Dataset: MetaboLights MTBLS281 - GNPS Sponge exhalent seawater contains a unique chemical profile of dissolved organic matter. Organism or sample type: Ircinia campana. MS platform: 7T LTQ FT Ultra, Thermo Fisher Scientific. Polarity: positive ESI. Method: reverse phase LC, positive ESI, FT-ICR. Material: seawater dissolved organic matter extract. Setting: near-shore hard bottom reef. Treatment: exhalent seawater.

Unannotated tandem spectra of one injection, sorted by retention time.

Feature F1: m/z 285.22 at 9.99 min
BEGIN PEAKS
<196.165, 4>
<212.016, 4>
<224.091, 79>
<225.001, 4>
<239.186, 16>
<241.111, 6>
<242.161, 3>
<243.090, 7>
<257.147, 6>
<267.097, 100>
<268.092, 10>
END PEAKS

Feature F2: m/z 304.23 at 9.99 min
BEGIN PEAKS
<202.050, 6>
<204.191, 34>
<210.149, 26>
<244.258, 8>
<258.226, 11>
<259.183, 7>
<260.160, 13>
<261.047, 9>
<262.170, 6>
<268.192, 8>
<273.340, 7>
<275.953, 7>
<286.112, 100>
<287.148, 35>
END PEAKS

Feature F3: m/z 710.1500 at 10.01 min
BEGIN PEAKS
<547.234, 7>
<648.251, 9>
<663.435, 5>
<664.540, 6>
<665.267, 7>
<665.921, 12>
<672.897, 8>
<674.177, 18>
<675.064, 9>
<678.311, 8>
<691.292, 52>
<692.280, 100>
<693.213, 11>
<702.187, 5>
END PEAKS

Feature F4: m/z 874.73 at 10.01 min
BEGIN PEAKS
<286.165, 6>
<576.912, 5>
<787.557, 5>
<808.865, 7>
<815.432, 6>
<828.180, 4>
<830.354, 21>
<831.201, 4>
<846.804, 4>
<848.807, 5>
<852.852, 4>
<856.137, 100>
<857.049, 33>
<864.775, 5>
END PEAKS

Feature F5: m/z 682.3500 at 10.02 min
BEGIN PEAKS
<472.354, 5>
<636.232, 6>
<637.473, 7>
<638.329, 12>
<639.161, 5>
<646.191, 20>
<647.483, 6>
<649.735, 7>
<651.641, 8>
<652.418, 8>
<655.388, 7>
<663.228, 9>
<664.116, 100>
<664.985, 36>
END PEAKS

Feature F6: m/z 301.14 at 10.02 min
BEGIN PEAKS
<228.148, 62>
<229.163, 9>
<241.014, 7>
<242.235, 6>
<255.015, 15>
<256.188, 12>
<257.148, 18>
<259.099, 6>
<264.237, 8>
<265.120, 9>
<273.038, 10>
<282.161, 19>
<283.037, 100>
<284.029, 19>
END PEAKS

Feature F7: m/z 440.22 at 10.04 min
BEGIN PEAKS
<178.206, 11>
<220.091, 40>
<262.123, 8>
<334.152, 26>
<378.167, 100>
<379.185, 28>
<394.037, 9>
<396.159, 19>
<404.146, 12>
<410.153, 48>
<411.251, 15>
<421.348, 11>
<422.189, 79>
<423.096, 27>
END PEAKS

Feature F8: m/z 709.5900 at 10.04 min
BEGIN PEAKS
<623.995, 5>
<647.151, 11>
<647.869, 6>
<648.685, 8>
<651.262, 5>
<665.307, 37>
<666.250, 7>
<673.152, 22>
<674.061, 7>
<678.372, 6>
<681.539, 6>
<691.152, 100>
<692.125, 49>
<699.783, 7>
END PEAKS

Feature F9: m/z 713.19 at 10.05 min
BEGIN PEAKS
<434.713, 6>
<637.153, 7>
<650.262, 7>
<650.882, 6>
<651.424, 11>
<658.236, 9>
<668.190, 18>
<669.443, 19>
<677.170, 15>
<680.753, 6>
<681.500, 6>
<694.260, 27>
<695.093, 100>
<696.177, 12>
END PEAKS

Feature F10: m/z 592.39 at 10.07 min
BEGIN PEAKS
<459.100, 5>
<503.322, 12>
<528.288, 5>
<530.382, 7>
<531.156, 6>
<547.198, 100>
<548.145, 11>
<549.454, 8>
<556.122, 15>
<557.156, 11>
<574.130, 71>
<574.637, 12>
<575.194, 22>
<582.856, 11>
END PEAKS

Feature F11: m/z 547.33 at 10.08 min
BEGIN PEAKS
<177.005, 16>
<221.033, 8>
<265.212, 9>
<441.161, 8>
<459.121, 13>
<485.193, 11>
<503.125, 21>
<511.150, 9>
<512.033, 11>
<515.132, 8>
<528.405, 13>
<529.184, 100>
<530.118, 41>
<538.327, 8>
END PEAKS

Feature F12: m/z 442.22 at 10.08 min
BEGIN PEAKS
<220.136, 44>
<221.092, 16>
<334.132, 25>
<335.248, 13>
<379.248, 35>
<380.166, 100>
<381.225, 25>
<398.208, 13>
<411.219, 25>
<412.259, 55>
<413.229, 13>
<423.239, 17>
<424.170, 68>
<425.129, 25>
END PEAKS
